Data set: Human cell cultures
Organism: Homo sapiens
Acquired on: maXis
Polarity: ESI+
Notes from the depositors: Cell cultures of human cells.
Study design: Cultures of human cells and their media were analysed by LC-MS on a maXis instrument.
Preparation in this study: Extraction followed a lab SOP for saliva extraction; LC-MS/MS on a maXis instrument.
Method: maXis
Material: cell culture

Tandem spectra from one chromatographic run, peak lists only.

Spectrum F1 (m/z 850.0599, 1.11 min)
medium (5-20%): 188.074, 249.062, 368.935, 392.951, 429.955
strong (20-100%): 227.080, 808.009, 809.002, 811.023, 850.048

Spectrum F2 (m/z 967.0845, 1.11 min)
medium (5-20%): 333.046, 463.119, 529.727, 678.101, 686.877, 717.606, 813.203
strong (20-100%): 227.077, 921.998, 923.020

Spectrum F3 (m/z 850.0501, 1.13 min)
medium (5-20%): 656.012
strong (20-100%): 188.069, 206.105, 227.082, 319.929, 516.984, 557.565, 767.637, 807.994, 850.049

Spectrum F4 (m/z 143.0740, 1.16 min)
strong (20-100%): 84.960, 100.079, 116.051, 126.136, 143.077

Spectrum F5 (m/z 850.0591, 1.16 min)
medium (5-20%): 205.099, 383.028, 486.145, 546.673, 653.068
strong (20-100%): 188.081, 227.076, 675.978, 808.000, 850.054

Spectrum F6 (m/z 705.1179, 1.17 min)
strong (20-100%): 84.083, 205.094, 227.073, 296.017, 297.003, 394.941, 454.065, 456.029, 456.080, 644.004

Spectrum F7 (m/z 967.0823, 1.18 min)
medium (5-20%): 205.091, 227.077, 260.017, 409.190, 530.120, 562.086, 595.169, 677.979, 923.030
strong (20-100%): 922.019

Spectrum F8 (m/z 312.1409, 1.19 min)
strong (20-100%): 114.039, 158.082, 160.047, 161.044, 180.949, 221.123, 244.022, 246.120, 263.145, 271.102

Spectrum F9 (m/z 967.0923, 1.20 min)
medium (5-20%): 205.101, 227.076, 342.045, 522.548, 561.081, 565.957, 763.440, 789.984
strong (20-100%): 922.016, 923.005

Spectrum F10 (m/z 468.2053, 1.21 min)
strong (20-100%): 160.046, 176.065, 182.975, 188.071, 263.153, 264.099, 298.780, 359.019, 430.371, 458.693

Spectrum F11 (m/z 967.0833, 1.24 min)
medium (5-20%): 205.040, 291.938, 410.789, 662.026, 677.984, 709.810, 758.942
strong (20-100%): 922.006, 923.016, 924.030

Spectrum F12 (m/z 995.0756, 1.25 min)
medium (5-20%): 188.070, 247.933, 250.907, 292.928, 663.012, 790.007, 820.792
strong (20-100%): 922.012, 922.989, 923.045

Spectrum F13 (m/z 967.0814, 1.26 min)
medium (5-20%): 412.959, 508.117, 654.951, 697.981, 760.052, 769.977, 789.976, 870.063, 922.971
strong (20-100%): 922.008

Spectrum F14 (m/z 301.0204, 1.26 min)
weak (0-5%): 143.085
medium (5-20%): 212.137, 223.061, 241.155, 283.246
strong (20-100%): 185.074, 186.085, 208.961, 221.056, 233.022

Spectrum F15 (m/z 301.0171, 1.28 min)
medium (5-20%): 166.094, 219.008, 223.055, 228.943, 237.020, 239.746, 247.124, 301.018
strong (20-100%): 176.034, 221.057

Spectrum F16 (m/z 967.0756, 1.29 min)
medium (5-20%): 264.143, 299.941, 433.939, 571.122, 583.014, 678.003, 752.108, 790.011, 812.703
strong (20-100%): 922.010

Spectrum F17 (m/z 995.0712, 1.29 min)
medium (5-20%): 291.938, 299.925, 416.883, 567.948, 649.777, 924.979
strong (20-100%): 229.922, 565.984, 922.006, 923.006

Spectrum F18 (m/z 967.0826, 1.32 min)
medium (5-20%): 264.982, 565.080, 667.918, 739.975, 777.847, 788.962, 806.931, 845.752
strong (20-100%): 922.022, 923.007

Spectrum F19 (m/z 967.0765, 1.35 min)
medium (5-20%): 209.083, 588.634, 657.951, 676.993, 763.877, 794.955, 811.045, 924.004
strong (20-100%): 922.001, 923.001

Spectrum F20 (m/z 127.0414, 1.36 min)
medium (5-20%): 99.002, 109.106
strong (20-100%): 127.040

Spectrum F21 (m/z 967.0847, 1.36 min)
medium (5-20%): 246.121, 622.037, 650.918, 655.746, 657.959, 730.864, 922.990, 923.037, 924.023
strong (20-100%): 922.014

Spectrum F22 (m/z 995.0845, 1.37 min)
medium (5-20%): 76.080, 227.082, 339.937, 528.890, 565.963, 684.797, 789.993, 856.810, 923.044
strong (20-100%): 922.019

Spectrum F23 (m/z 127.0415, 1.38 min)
medium (5-20%): 108.916, 121.749
strong (20-100%): 127.039

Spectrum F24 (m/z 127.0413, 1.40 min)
weak (0-5%): 92.014
medium (5-20%): 107.953, 108.986
strong (20-100%): 127.039

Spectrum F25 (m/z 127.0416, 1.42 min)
medium (5-20%): 102.975, 109.069
strong (20-100%): 127.040

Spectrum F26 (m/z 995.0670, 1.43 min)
medium (5-20%): 175.124, 310.973, 565.946, 601.290, 627.372, 675.977, 677.964
strong (20-100%): 922.013, 923.001, 923.042

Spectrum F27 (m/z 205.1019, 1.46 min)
medium (5-20%): 165.029, 169.156, 193.993
strong (20-100%): 118.061, 146.057, 149.962, 160.006, 165.011, 181.957, 188.070

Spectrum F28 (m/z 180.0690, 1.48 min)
medium (5-20%): 121.062, 157.972, 161.945, 161.972
strong (20-100%): 105.035

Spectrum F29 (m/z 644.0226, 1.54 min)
medium (5-20%): 622.306
strong (20-100%): 355.974, 368.760, 399.659, 404.836, 428.865, 462.905, 531.799, 541.975, 562.025

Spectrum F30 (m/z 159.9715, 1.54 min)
medium (5-20%): 113.960
strong (20-100%): 90.948, 118.054, 131.995, 133.990, 141.958, 159.971

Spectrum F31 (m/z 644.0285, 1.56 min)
strong (20-100%): 310.953, 383.810, 427.944, 430.342, 457.001, 458.935, 511.962, 561.999

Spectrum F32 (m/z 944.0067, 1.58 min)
strong (20-100%): 319.937, 575.943, 579.684, 580.878, 651.123, 699.346, 740.055, 779.891, 781.394, 938.858

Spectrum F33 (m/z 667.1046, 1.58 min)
medium (5-20%): 155.088, 309.930, 352.947, 415.919, 518.941, 519.917, 621.167, 621.924
strong (20-100%): 622.032, 623.030

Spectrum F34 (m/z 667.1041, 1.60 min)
medium (5-20%): 289.965, 300.946, 325.085, 413.970, 540.007, 558.023, 639.754
strong (20-100%): 622.037, 623.015, 623.052

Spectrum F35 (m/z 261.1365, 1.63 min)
medium (5-20%): 104.057, 128.954, 131.970, 183.151, 202.035, 215.060, 233.036, 244.173, 245.194
strong (20-100%): 261.134

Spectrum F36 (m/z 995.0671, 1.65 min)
medium (5-20%): 826.201
strong (20-100%): 371.883, 453.973, 504.810, 677.952, 790.017, 885.637, 921.983, 922.076, 922.981

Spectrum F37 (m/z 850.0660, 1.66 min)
medium (5-20%): 248.909, 532.769, 626.053, 751.740
strong (20-100%): 543.941, 675.976, 689.097, 807.993, 808.976, 850.055

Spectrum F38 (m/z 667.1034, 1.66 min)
medium (5-20%): 147.085, 237.157, 349.975, 352.962, 387.975, 477.961, 594.965, 623.025
strong (20-100%): 540.038, 622.034

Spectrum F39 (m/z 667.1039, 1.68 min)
medium (5-20%): 142.942, 183.059, 229.954, 248.001, 270.918, 393.987, 413.978, 592.927, 623.051
strong (20-100%): 622.022

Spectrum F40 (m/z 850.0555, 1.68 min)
medium (5-20%): 405.310, 563.994, 733.541, 808.996
strong (20-100%): 430.077, 507.872, 565.004, 675.975, 808.009, 809.050

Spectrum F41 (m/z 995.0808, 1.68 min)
medium (5-20%): 433.929, 622.040, 668.037, 679.928, 691.781, 790.006, 922.091, 922.479, 923.002
strong (20-100%): 922.007

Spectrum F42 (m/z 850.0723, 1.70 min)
medium (5-20%): 154.995, 457.773, 563.966, 675.905, 675.978, 683.908, 695.995
strong (20-100%): 319.931, 807.998, 809.015

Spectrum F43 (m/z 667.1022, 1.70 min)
medium (5-20%): 417.961, 434.067, 456.014, 464.059, 540.009, 542.052, 621.962, 622.988, 623.029
strong (20-100%): 622.022

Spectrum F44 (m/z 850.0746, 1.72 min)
medium (5-20%): 431.943, 563.959, 655.982, 737.213, 808.968
strong (20-100%): 564.980, 587.192, 637.146, 808.000, 809.010

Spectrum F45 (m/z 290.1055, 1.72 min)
medium (5-20%): 245.953
strong (20-100%): 126.055, 237.038, 244.090, 245.068, 245.090

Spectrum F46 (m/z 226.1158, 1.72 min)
strong (20-100%): 101.004, 105.931, 164.070, 180.096, 180.132, 181.130, 199.089, 207.101, 207.133, 223.042

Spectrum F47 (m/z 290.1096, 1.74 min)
strong (20-100%): 159.115, 163.975, 165.040, 183.207, 217.077, 235.944, 244.102, 287.805

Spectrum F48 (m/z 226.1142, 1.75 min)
medium (5-20%): 149.096
strong (20-100%): 105.034, 153.966, 180.113, 184.981, 185.960, 186.961

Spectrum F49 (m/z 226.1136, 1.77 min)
medium (5-20%): 159.972, 180.106, 207.149, 223.910, 224.050
strong (20-100%): 163.945, 207.043, 223.037, 226.112

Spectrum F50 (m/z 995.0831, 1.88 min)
medium (5-20%): 227.930, 463.823, 654.118, 670.076, 810.370, 917.566, 982.832
strong (20-100%): 789.988, 922.006, 923.011

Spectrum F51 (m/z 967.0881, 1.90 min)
strong (20-100%): 251.107, 515.767, 563.967, 565.796, 575.566, 618.629, 789.980, 791.034, 921.966, 922.030

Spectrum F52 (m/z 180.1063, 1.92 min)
medium (5-20%): 162.943
strong (20-100%): 91.055, 116.975, 162.095

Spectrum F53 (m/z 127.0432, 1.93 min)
medium (5-20%): 82.064
strong (20-100%): 127.040

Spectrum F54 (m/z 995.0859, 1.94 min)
medium (5-20%): 750.851, 917.784, 924.002, 984.655
strong (20-100%): 370.121, 412.840, 677.987, 922.012, 922.084, 923.009

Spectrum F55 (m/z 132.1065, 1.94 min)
medium (5-20%): 113.057, 113.966
strong (20-100%): 86.098, 132.104

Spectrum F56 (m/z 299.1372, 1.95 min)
strong (20-100%): 114.039, 116.077, 144.055, 160.046, 204.097, 221.122, 246.108, 263.143, 280.240, 283.256

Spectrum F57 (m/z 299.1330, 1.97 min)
medium (5-20%): 114.037
strong (20-100%): 160.042, 186.095, 204.103, 220.110, 229.095, 246.114, 263.147, 268.113, 283.179

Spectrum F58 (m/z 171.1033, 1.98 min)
strong (20-100%): 112.952, 126.097, 130.965, 138.041, 144.981, 148.978, 152.069

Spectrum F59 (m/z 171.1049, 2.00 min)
medium (5-20%): 137.165, 139.046
strong (20-100%): 130.969, 153.089

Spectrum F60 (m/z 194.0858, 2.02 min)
medium (5-20%): 154.000
strong (20-100%): 76.043, 91.042, 91.050, 107.081, 109.103, 119.029, 135.043, 149.079, 167.095
